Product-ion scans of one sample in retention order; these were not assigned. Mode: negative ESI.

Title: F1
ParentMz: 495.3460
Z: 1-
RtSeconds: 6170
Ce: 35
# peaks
480.2699 = 0.04
479.4172 = 0.08
477.5142 = 0.36
476.5110 = 0.08
459.2027 = 0.06
451.5040 = 0.15
449.7275 = 0.03
433.7570 = 0.03
431.1295 = 1.00
343.3586 = 0.03

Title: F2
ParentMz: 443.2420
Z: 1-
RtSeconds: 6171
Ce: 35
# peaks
437.3073 = 0.08
425.3959 = 0.22
424.5181 = 0.09
407.3403 = 1.00
400.9234 = 0.12
399.4378 = 0.23
398.4438 = 0.11
397.2569 = 0.10
387.4567 = 0.19
383.2440 = 0.08

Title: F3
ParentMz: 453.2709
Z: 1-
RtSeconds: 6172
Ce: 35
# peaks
436.2519 = 0.04
435.3820 = 0.02
408.2251 = 1.00

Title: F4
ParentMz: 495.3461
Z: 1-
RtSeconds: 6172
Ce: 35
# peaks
480.4753 = 0.08
479.2812 = 0.17
477.4917 = 0.33
467.3819 = 0.04
458.9223 = 0.03
451.7001 = 0.04
450.9976 = 0.10
449.4929 = 0.11
433.3578 = 0.03
431.1559 = 1.00

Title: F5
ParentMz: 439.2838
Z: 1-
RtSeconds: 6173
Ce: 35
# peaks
425.2783 = 0.10
423.2752 = 1.00
397.4561 = 0.70
395.0628 = 0.18
381.3004 = 0.12
379.3423 = 0.15
313.2273 = 0.14
293.9912 = 0.10
259.2502 = 0.17
209.0280 = 0.16

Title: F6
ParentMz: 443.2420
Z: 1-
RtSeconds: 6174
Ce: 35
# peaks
425.3595 = 0.21
407.3278 = 1.00
399.4233 = 0.54
398.4228 = 0.08
397.4035 = 0.13
387.4008 = 0.17
381.3533 = 0.07
353.1577 = 0.22
326.9350 = 0.06
215.0558 = 0.08

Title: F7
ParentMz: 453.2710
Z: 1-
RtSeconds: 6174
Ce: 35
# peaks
436.0710 = 0.05
435.1014 = 0.01
408.3542 = 1.00
407.2652 = 0.10

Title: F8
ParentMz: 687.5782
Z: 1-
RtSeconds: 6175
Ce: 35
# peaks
670.4821 = 0.07
661.9094 = 0.02
659.2166 = 0.02
644.3836 = 0.03
642.7821 = 1.00
641.5884 = 0.10
634.4021 = 0.03
581.0851 = 0.04
498.0888 = 0.02
482.1330 = 0.02

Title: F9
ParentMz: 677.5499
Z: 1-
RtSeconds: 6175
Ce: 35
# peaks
660.8096 = 0.47
659.7277 = 1.00
647.6498 = 0.37
642.6850 = 0.55
634.5766 = 0.65
633.8233 = 0.54
615.8798 = 1.00
597.5135 = 0.36
565.0207 = 0.64
368.2377 = 0.37

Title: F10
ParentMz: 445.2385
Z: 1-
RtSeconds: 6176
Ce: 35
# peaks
438.4989 = 0.09
426.8604 = 0.21
417.4280 = 0.11
409.3881 = 0.17
407.4433 = 0.35
403.4637 = 0.12
401.4929 = 0.27
389.2964 = 0.08
381.0175 = 1.00
161.9196 = 0.11

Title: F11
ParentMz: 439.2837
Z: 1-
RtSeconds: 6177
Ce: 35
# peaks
421.3114 = 1.00
420.4991 = 0.11
411.3631 = 0.16
409.6613 = 0.11
395.2566 = 0.46
377.4030 = 0.24
367.0993 = 0.10
339.0176 = 0.10
285.0334 = 0.18
253.2531 = 0.13

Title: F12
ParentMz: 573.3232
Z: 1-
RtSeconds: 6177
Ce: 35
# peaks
569.6405 = 0.01
555.4219 = 0.03
529.3107 = 0.02
519.5126 = 1.00

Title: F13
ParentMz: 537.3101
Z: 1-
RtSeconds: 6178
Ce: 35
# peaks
522.4550 = 0.15
521.3635 = 1.00
520.3770 = 0.20
519.4206 = 0.78
518.6895 = 0.13
517.0173 = 0.11
505.5236 = 0.11
493.4440 = 0.73
481.2985 = 0.15
475.7280 = 0.19

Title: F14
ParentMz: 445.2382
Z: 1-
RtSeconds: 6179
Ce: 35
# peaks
427.2987 = 0.20
426.3040 = 0.10
417.7246 = 0.10
408.6553 = 0.15
401.2954 = 0.33
400.3214 = 0.25
381.1157 = 1.00
347.0800 = 0.08
335.8549 = 0.08
327.4047 = 0.08

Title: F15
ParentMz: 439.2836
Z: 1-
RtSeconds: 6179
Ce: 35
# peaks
422.6813 = 0.12
421.2598 = 1.00
411.2744 = 0.14
395.3019 = 0.37
392.4663 = 0.07
378.3028 = 0.10
367.3651 = 0.11
365.2997 = 0.09
359.2546 = 0.08
355.2026 = 0.11

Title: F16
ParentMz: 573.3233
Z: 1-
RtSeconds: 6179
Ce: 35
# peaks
555.6130 = 0.04
554.6017 = 0.01
529.6551 = 0.01
519.4893 = 1.00

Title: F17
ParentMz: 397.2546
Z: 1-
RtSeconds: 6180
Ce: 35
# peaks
393.3708 = 0.05
379.3324 = 0.24
377.2914 = 0.08
369.3822 = 0.20
361.0846 = 0.07
354.3553 = 0.06
353.3494 = 0.23
343.3497 = 0.43
337.6743 = 0.05
325.3590 = 1.00

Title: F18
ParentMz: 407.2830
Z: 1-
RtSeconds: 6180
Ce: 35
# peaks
389.3585 = 1.00

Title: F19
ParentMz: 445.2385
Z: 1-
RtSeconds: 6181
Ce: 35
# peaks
427.4171 = 0.13
413.3942 = 0.12
412.4015 = 0.09
409.3867 = 0.25
408.2841 = 0.13
407.4205 = 0.24
401.3655 = 0.32
388.4741 = 0.14
387.3962 = 0.11
381.0675 = 1.00

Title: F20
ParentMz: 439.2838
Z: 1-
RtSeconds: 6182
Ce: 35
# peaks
421.2105 = 1.00
409.8250 = 0.11
403.4570 = 0.13
395.3147 = 0.31
393.3570 = 0.25
300.2137 = 0.10
291.1424 = 0.07
273.1929 = 0.08
269.1876 = 0.11
243.2963 = 0.07

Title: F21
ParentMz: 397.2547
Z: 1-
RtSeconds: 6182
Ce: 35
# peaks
379.4611 = 0.68
369.2835 = 0.36
366.3453 = 0.08
360.9327 = 0.25
353.2554 = 0.51
351.4042 = 0.13
343.3500 = 1.00
339.4069 = 0.14
331.3226 = 0.09
313.3076 = 0.15

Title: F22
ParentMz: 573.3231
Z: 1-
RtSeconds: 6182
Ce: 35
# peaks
555.6405 = 0.02
554.9177 = 0.01
537.4196 = 0.02
529.1788 = 0.02
519.5042 = 1.00
429.2948 = 0.02

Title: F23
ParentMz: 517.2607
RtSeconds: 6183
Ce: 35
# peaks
501.3881 = 0.06
499.4565 = 0.09
498.6061 = 0.04
489.1189 = 0.03
483.4675 = 0.04
475.3640 = 0.08
474.4156 = 0.04
463.4851 = 1.00
461.2917 = 0.09
454.3547 = 0.05

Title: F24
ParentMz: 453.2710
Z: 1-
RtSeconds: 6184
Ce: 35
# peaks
435.1347 = 0.04
407.3800 = 1.00

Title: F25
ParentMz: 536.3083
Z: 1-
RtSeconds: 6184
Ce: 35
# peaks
521.5761 = 0.43
520.9463 = 1.00
519.3282 = 0.88
518.4030 = 0.31
515.2531 = 0.31
490.1990 = 0.61
478.5170 = 0.47
473.3911 = 0.54
452.4478 = 0.55
269.7185 = 0.49

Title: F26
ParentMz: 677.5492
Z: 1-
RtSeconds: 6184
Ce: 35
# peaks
659.7180 = 0.31
633.3487 = 1.00
615.7895 = 0.42
613.1159 = 0.59
601.4351 = 0.24
593.2249 = 0.51
547.6885 = 0.15
511.4617 = 0.18
505.5571 = 0.18
469.2692 = 0.10

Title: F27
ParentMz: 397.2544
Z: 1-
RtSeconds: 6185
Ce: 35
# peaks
379.2605 = 0.38
377.4466 = 0.13
368.8783 = 0.10
367.4429 = 0.06
361.1260 = 0.05
353.3557 = 0.23
343.3006 = 1.00
336.8942 = 0.06
325.3202 = 0.83
293.0824 = 0.09

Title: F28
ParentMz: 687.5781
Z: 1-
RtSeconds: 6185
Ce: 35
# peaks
673.4521 = 0.04
671.1808 = 0.02
670.4977 = 0.06
653.0432 = 0.03
645.2358 = 0.02
644.4060 = 0.06
642.7045 = 1.00
641.6563 = 0.06
580.9704 = 0.05
507.9622 = 0.03

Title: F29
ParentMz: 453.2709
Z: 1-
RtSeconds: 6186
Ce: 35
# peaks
435.0880 = 0.03
407.3291 = 1.00

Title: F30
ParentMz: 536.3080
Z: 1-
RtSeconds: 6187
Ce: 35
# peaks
521.5211 = 1.00
519.4175 = 0.48
518.4008 = 0.38
517.2934 = 0.35
505.4418 = 0.16
492.9714 = 0.16
489.5416 = 0.20
382.2105 = 0.16
280.0477 = 0.15
265.0795 = 0.20

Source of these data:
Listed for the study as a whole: Petroselinum crispum, blank sample
MS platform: LTQ-FT (Thermo Fisher Scientific)
Sample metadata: tissue: root; cultivar: Paramount; treatment: cultivation shelf grown
Dataset: LC-MS analysis of parsley
